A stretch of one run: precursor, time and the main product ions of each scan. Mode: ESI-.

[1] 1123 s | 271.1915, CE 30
271.1935: 100 / 59.0139: 99 / 87.0089: 55 / 50.9784: 50

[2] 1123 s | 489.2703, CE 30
59.0139: 100 / 97.0662: 81 / 99.0456: 56 / 86.0253: 56 / 57.0344: 50 /
66.0629: 48

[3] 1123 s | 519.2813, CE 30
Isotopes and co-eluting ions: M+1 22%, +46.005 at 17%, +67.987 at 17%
59.0138: 100 / 400.0795: 61 / 517.5386: 59 / 99.0447: 57

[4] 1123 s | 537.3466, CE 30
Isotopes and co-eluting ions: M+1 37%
477.3265: 100 / 59.0137: 90 / 61.9884: 52 / 331.8621: 46 / 161.9771: 42 /
199.9100: 36

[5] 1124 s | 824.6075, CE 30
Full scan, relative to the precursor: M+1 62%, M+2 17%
100.9335: 100 / 158.9756: 77 / 159.0670: 6 / 97.0662: 5 / 621.0673: 3

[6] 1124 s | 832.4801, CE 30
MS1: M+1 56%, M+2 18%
185.8777: 100 / 209.2998: 92 / 307.3253: 79 / 91.8561: 77 / 314.2895: 75

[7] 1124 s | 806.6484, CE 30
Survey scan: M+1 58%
141.0169: 100 / 150.2194: 4 / 94.9048: 4

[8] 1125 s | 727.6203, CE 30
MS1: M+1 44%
667.6392: 100 / 666.6401: 14 / 437.4147: 11 / 425.4196: 10 / 424.4173: 9 /
281.2482: 8 / 668.6365: 7 / 381.3765: 6 / 255.2539: 5 / 382.3789: 5

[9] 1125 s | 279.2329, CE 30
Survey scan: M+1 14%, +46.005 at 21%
279.2329: 100 / 59.0141: 9

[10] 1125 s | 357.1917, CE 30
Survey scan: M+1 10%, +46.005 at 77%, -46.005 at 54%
59.0140: 100 / 357.1951: 60 / 277.6126: 46 / 108.6244: 36 / 117.1155: 36

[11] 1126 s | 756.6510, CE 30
696.6514: 100 / 121.0295: 31 / 697.6537: 15 / 383.3539: 8 / 411.3846: 6 /
438.3955: 6 / 426.3951: 5 / 466.4272: 4 / 454.4274: 3 / 281.2498: 3

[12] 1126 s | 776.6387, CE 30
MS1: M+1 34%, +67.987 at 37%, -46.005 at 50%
141.0172: 100 / 716.5976: 74 / 150.1889: 29 / 125.8466: 29

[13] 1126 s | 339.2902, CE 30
339.2885: 100 / 322.0979: 13 / 257.1033: 12 / 100.8980: 12 / 104.9419: 12 /
59.0276: 10 / 52.9347: 10

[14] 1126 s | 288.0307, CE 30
59.0139: 100 / 227.9732: 17 / 203.9731: 15 / 228.9803: 4

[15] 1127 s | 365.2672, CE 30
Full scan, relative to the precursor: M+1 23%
283.2646: 100 / 201.0268: 12 / 59.0139: 11 / 365.2688: 10 / 61.9885: 9

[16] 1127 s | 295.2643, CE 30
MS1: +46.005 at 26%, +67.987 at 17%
295.2649: 100 / 148.1329: 17

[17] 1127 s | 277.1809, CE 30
277.1827: 100 / 59.0138: 49 / 52.3648: 24 / 138.5492: 23 / 87.0087: 22

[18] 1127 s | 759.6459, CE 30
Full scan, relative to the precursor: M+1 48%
303.2329: 100 / 279.2334: 30 / 305.2497: 29 / 277.2182: 24 / 699.6675: 20 /
304.2383: 19 / 152.9962: 18 / 439.2250: 12 / 698.6594: 10 / 126.1668: 6

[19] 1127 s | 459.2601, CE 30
59.0139: 100 / 61.9885: 45 / 97.0661: 38 / 293.9206: 33 / 112.9862: 28 /
58.9120: 28 / 64.0869: 28

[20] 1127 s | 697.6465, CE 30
697.6549: 100 / 384.3571: 8 / 411.3871: 7 / 412.3886: 7 / 455.4321: 5 /
427.4000: 5 / 439.3990: 5 / 467.4323: 5 / 383.3517: 4 / 454.4286: 3

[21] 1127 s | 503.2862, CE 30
59.0139: 100 / 367.4527: 69 / 77.8711: 66 / 107.8613: 65 / 112.9863: 64 /
226.2240: 59

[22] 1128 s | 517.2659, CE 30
59.0137: 100 / 158.9755: 49 / 113.0612: 49 / 289.3391: 48

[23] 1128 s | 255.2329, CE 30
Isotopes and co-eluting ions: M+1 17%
255.2328: 100 / 173.0455: 1 / 87.0087: 1

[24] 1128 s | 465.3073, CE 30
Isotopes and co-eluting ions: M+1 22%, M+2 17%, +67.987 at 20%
59.0138: 100 / 405.2883: 30 / 61.9883: 16 / 52.0776: 7

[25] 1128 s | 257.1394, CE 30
257.1405: 100 / 153.0927: 68

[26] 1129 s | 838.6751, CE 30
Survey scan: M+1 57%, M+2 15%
141.0168: 100 / 696.6531: 20 / 356.1620: 9 / 392.2945: 9 / 119.1194: 9 /
396.9855: 9 / 611.8531: 8 / 505.5677: 8 / 128.9303: 7

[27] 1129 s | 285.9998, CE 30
59.0138: 100 / 168.5215: 18 / 58.7890: 16 / 61.2884: 15 / 63.2847: 14 /
54.1427: 14

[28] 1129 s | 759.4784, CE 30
303.2331: 100 / 698.6552: 39 / 277.2182: 29 / 279.2329: 27 / 305.2479: 25 /
152.9964: 23 / 699.6597: 20 / 304.2381: 11 / 632.4696: 5 / 305.2097: 5

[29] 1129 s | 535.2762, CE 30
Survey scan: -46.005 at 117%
142.8911: 100 / 59.0140: 98 / 61.8884: 94 / 412.2152: 93

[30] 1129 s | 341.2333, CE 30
112.9859: 100 / 341.2349: 75 / 59.0139: 67 / 259.1209: 50 / 173.2192: 47 /
222.0761: 42 / 242.8202: 40

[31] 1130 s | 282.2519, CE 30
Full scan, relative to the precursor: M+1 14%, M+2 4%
282.2520: 100 / 201.0255: 11 / 137.1684: 8 / 56.9260: 7 / 242.9244: 7

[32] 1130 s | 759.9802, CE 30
303.2331: 100 / 305.2479: 36 / 279.2321: 23 / 152.9961: 22 / 304.2370: 20 /
277.2179: 18 / 439.2282: 9 / 306.2532: 9 / 152.9827: 5

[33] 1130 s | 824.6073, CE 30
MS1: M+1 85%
158.9755: 100 / 100.9339: 89 / 527.2918: 58 / 434.6650: 52 / 483.2184: 51

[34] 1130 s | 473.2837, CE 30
473.2836: 100 / 59.0137: 50 / 61.9883: 15 / 310.1832: 11 / 290.8930: 11 /
302.3643: 10 / 371.3842: 9 / 126.9503: 8

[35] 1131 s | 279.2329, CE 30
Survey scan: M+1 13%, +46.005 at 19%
279.2332: 100 / 121.0300: 13

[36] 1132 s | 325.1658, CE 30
57.9692: 100

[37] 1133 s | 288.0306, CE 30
59.0138: 100 / 227.9729: 19 / 203.9732: 10 / 185.9625: 5 / 228.9802: 3

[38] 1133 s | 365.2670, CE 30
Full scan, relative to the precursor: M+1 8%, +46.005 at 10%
283.2650: 100 / 365.2684: 11 / 61.9887: 10 / 64.9754: 9

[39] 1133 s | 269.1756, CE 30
269.1769: 100 / 143.0709: 53

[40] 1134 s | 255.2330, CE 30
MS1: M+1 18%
255.2328: 100 / 173.0458: 1

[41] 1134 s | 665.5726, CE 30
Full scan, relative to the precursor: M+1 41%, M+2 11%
158.9757: 100 / 183.1652: 78 / 114.0462: 78 / 123.9112: 77

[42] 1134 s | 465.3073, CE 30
59.0138: 100 / 405.2864: 57 / 100.1290: 8 / 356.0342: 8

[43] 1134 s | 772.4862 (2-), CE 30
303.2332: 100 / 305.2484: 38 / 304.2370: 22 / 152.9960: 15 / 439.2269: 14 /
306.2519: 7 / 441.2456: 4 / 440.2343: 2

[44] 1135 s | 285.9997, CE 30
59.0137: 100 / 108.9943: 23

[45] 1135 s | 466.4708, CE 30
466.4729: 100 / 59.0137: 79 / 61.9883: 54 / 406.2899: 29 / 83.1057: 18 /
186.0925: 17

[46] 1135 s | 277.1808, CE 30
277.1828: 100 / 59.0139: 49 / 93.1139: 19 / 203.1444: 19

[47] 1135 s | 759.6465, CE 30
303.2332: 100 / 305.2488: 50 / 152.9965: 43 / 277.2191: 29 / 304.2374: 27 /
279.2353: 22 / 575.8916: 12 / 212.1150: 11 / 306.2538: 10 / 278.2260: 10

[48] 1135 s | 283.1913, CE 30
201.0241: 100

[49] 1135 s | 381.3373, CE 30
381.3379: 100 / 217.0028: 59 / 59.0141: 26 / 129.0381: 23 / 121.0298: 22

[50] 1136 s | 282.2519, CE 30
282.2522: 100 / 201.0267: 12 / 188.8137: 6 / 64.9121: 6

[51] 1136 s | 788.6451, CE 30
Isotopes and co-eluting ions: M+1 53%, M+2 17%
288.2927: 100 / 573.5721: 15 / 586.8938: 15 / 530.1758: 14

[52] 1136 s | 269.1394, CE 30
157.1058: 100

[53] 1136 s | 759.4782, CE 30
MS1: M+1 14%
303.2332: 100 / 305.2500: 35 / 277.2191: 30 / 279.2335: 23 / 152.9967: 20 /
121.0302: 12 / 304.2353: 11 / 570.2220: 10

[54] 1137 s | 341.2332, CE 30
112.9857: 100 / 341.2353: 84 / 87.0088: 62 / 59.0138: 46 / 54.0483: 34 /
259.2932: 32 / 246.8947: 31

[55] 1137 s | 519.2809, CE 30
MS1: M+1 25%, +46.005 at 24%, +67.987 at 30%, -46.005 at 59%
59.0139: 100 / 83.4851: 41 / 63.8412: 38 / 470.5090: 38 / 55.5752: 34 /
157.0226: 33

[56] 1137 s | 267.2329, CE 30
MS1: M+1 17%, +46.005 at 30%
267.2328: 100 / 260.1576: 9

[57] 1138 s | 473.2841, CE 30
473.2846: 100 / 59.0140: 30 / 87.0091: 14 / 105.9502: 12 / 99.0455: 10

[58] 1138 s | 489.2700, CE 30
59.0139: 100 / 143.0726: 61 / 87.0090: 50 / 317.2276: 48

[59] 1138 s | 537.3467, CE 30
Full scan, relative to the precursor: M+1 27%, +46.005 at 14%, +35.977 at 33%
59.0140: 100 / 61.9884: 54 / 477.3288: 38 / 373.0513: 31

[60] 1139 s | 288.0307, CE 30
59.0139: 100 / 227.9733: 16 / 203.9732: 16 / 228.9805: 4

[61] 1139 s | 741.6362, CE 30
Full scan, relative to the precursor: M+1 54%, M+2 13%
681.6514: 100 / 680.6487: 24 / 663.4586: 14 / 374.4449: 11

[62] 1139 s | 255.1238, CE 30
255.1227: 100 / 173.0455: 75

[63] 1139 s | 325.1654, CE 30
176.1317: 100

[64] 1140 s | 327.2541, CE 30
59.0139: 100 / 327.2573: 93 / 51.0578: 47 / 198.1611: 40

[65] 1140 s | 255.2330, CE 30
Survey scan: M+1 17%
255.2329: 100 / 173.0458: 1 / 87.0088: 1

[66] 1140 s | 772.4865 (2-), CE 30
303.2329: 100 / 305.2485: 43 / 152.9959: 19 / 304.2356: 19 / 439.2277: 15 /
712.6816: 10 / 306.2538: 8 / 441.2387: 5 / 1431.3108: 4 / 1386.3568: 3

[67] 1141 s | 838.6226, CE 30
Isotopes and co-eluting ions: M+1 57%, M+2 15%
100.9336: 100 / 158.9752: 67 / 159.0669: 8 / 614.1432: 6 / 406.0054: 6 /
715.3087: 5

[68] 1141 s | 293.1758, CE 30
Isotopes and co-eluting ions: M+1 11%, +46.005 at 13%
193.1602: 100 / 293.1780: 59 / 249.1843: 30 / 64.9878: 25 / 276.7885: 24 /
185.9805: 20

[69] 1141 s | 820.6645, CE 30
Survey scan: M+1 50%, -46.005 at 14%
141.0165: 100 / 533.8328: 19 / 350.9061: 16

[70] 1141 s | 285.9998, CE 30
59.0138: 100 / 80.1280: 17 / 134.0003: 16 / 62.7108: 15 / 126.3781: 15 /
64.2497: 14 / 143.5090: 14

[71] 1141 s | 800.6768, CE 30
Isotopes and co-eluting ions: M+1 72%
121.0295: 100 / 678.6475: 93 / 679.6407: 15 / 469.8705: 15 / 687.2227: 15 /
102.9616: 14 / 332.3378: 13 / 209.2058: 13

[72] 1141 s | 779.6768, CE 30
779.6794: 100 / 737.6655: 98 / 305.6126: 37 / 160.1349: 35

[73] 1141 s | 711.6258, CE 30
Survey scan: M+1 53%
426.4054: 100 / 469.4483: 71 / 425.4066: 64 / 481.4447: 61 / 379.3933: 56 /
380.4004: 46 / 398.3718: 41 / 79.0751: 41 / 468.4451: 31 / 352.3672: 30

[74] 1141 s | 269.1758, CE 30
269.1767: 100 / 72.9927: 56

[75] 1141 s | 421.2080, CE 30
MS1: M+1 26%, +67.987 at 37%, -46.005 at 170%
60.9597: 100 / 116.3996: 96 / 63.5515: 95 / 55.5102: 84 / 50.7820: 83 /
148.3158: 82 / 167.4372: 78 / 157.7886: 75

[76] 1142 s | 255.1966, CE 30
255.1983: 100 / 173.0457: 13

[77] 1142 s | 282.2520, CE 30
282.2520: 100 / 201.0252: 11 / 208.0642: 6 / 112.0848: 6 / 76.8740: 6 /
148.0617: 6

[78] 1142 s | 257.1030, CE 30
257.1058: 100 / 153.0921: 75

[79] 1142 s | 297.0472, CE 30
121.0293: 100 / 59.0136: 81 / 215.0936: 63 / 239.8144: 56

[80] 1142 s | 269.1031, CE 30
52.9126: 100 / 221.0423: 93

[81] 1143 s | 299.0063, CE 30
217.0031: 100 / 59.0139: 76 / 87.0088: 22 / 103.0592: 13

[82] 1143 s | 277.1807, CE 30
277.1834: 100 / 59.0138: 54 / 129.0565: 24

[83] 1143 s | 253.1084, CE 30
209.1557: 100 / 171.1026: 31 / 136.1310: 28

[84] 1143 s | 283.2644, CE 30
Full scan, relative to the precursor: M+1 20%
283.2644: 100 / 201.0251: 1

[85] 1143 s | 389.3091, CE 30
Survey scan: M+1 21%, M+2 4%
59.0138: 100 / 369.2834: 4

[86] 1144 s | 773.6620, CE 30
303.2323: 100 / 305.2479: 68 / 304.2371: 41 / 152.9963: 40 / 713.6865: 17 /
306.2513: 17 / 158.9760: 11 / 184.1482: 11 / 406.2443: 10

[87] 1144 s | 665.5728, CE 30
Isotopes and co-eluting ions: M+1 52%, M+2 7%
166.0484: 100 / 207.2512: 99 / 365.8654: 95 / 384.0307: 93 / 113.0326: 89

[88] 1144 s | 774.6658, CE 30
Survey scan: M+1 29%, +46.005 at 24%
715.5878: 100 / 305.2465: 44 / 224.0919: 36 / 115.9774: 34

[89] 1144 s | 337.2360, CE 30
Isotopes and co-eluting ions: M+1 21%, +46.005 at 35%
255.2319: 100 / 71.0091: 19 / 50.0408: 17 / 74.9839: 17

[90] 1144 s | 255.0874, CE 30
173.0455: 100

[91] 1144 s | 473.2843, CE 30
473.2833: 100 / 59.0139: 33 / 87.0091: 12 / 446.2327: 11 / 318.0159: 10

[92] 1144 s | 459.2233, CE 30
59.0139: 100 / 129.1541: 42 / 219.7643: 38 / 322.1750: 37 / 79.9220: 36 /
356.2065: 36 / 457.4438: 32 / 68.9758: 31

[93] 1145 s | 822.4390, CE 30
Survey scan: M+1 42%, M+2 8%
241.1350: 100 / 88.5913: 98 / 241.3400: 96 / 424.5818: 96 / 152.9172: 89 /
174.6650: 86

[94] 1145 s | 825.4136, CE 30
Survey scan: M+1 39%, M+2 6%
89.4134: 100 / 188.4705: 84

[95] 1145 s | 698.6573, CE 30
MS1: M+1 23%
639.6406: 100 / 125.9995: 46 / 638.6472: 40 / 310.3192: 40 / 132.9410: 38 /
318.3220: 37

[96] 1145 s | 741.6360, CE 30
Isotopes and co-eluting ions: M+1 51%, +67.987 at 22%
681.6641: 100 / 281.2520: 94 / 266.3666: 58 / 164.5360: 55

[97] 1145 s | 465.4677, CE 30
59.0138: 100 / 465.4715: 57 / 405.2869: 34 / 61.9883: 15 / 373.3008: 7 /
99.0150: 6 / 151.8489: 6

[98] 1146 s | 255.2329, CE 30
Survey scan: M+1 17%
255.2330: 100 / 173.0451: 1

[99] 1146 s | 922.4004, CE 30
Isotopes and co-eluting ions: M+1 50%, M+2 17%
100.9336: 100 / 158.9753: 46 / 714.2961: 6 / 106.7305: 6 / 177.2338: 5

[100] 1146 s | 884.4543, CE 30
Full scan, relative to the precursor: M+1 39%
121.0295: 100 / 860.2111: 3 / 613.7462: 2 / 402.4467: 2 / 823.3060: 2

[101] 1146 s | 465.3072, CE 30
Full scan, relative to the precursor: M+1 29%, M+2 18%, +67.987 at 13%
59.0139: 100 / 405.2880: 30 / 248.1264: 9 / 106.9781: 7 / 93.0145: 7

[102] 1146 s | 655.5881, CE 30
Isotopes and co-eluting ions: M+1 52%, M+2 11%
547.0851: 100 / 77.0087: 95 / 600.0156: 94 / 422.1719: 94 / 71.9216: 93 /
116.9927: 89

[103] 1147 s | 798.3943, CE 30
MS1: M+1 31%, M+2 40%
241.2433: 100 / 180.8394: 95 / 645.0837: 90 / 146.6156: 90 / 87.5828: 83 /
145.4019: 82

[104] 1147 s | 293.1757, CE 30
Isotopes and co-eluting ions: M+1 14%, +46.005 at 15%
193.1598: 100 / 293.1779: 66 / 249.1846: 28 / 236.1051: 27 / 61.9884: 26

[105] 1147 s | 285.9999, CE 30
59.0138: 100 / 178.0887: 15 / 61.0496: 15 / 249.8267: 15

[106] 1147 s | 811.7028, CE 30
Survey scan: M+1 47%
281.2469: 100 / 348.3867: 74 / 89.8824: 71

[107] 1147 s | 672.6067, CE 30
317.8525: 100 / 300.6960: 100 / 505.2170: 99 / 175.2596: 92

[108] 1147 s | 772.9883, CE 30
303.2334: 100 / 305.2490: 60 / 304.2375: 32 / 152.9957: 21 / 439.2248: 16 /
306.2527: 15

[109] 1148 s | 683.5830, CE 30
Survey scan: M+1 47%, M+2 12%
78.5311: 100 / 318.7704: 95 / 85.4880: 90

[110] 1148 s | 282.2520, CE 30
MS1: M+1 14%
282.2520: 100 / 201.0238: 8 / 135.2166: 6 / 57.1113: 6 / 89.6843: 6 /
82.2127: 6

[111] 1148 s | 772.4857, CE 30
303.2326: 100 / 305.2492: 59 / 711.6678: 23 / 152.9959: 21 / 439.2281: 17 /
121.0303: 12 / 86.0752: 10

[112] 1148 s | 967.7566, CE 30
267.2331: 100 / 283.2640: 28 / 255.2337: 15 / 281.2497: 7 / 295.2649: 7 /
268.2365: 6 / 282.2522: 6 / 378.2389: 3 / 284.2679: 2 / 960.5190: 2

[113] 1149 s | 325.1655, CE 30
325.2372: 100 / 325.3160: 88 / 325.2755: 74 / 324.9626: 47

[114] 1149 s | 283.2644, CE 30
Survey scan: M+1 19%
283.2645: 100 / 201.0253: 1

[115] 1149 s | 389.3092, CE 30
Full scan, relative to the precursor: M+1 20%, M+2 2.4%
59.0139: 100 / 369.2856: 3

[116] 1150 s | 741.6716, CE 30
681.6548: 100 / 451.4340: 13 / 439.4368: 12 / 680.6539: 12 / 450.4326: 8 /
682.6598: 7 / 128.9876: 6 / 253.2180: 6 / 496.6679: 6

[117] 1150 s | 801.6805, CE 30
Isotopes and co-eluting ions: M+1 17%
121.0298: 100 / 679.6433: 95 / 122.0334: 17 / 522.3813: 15 / 270.2076: 13 /
374.6977: 11

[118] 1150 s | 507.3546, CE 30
59.0138: 100 / 61.9883: 55 / 170.8510: 41 / 162.0088: 36 / 340.9666: 34

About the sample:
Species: Caenorhabditis elegans
Mass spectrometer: Thermo Orbitrap ID-X Tribrid
Time: day 1 adult
Material: whole worms (day 1 adults)
Medium: NGM plates with OP50, 51 mM NaCl
Genotype: osm-8(dr170) mutant
Method: negative mode lipidomics, C18
Run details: sample source: C.Elegans tissue
Study: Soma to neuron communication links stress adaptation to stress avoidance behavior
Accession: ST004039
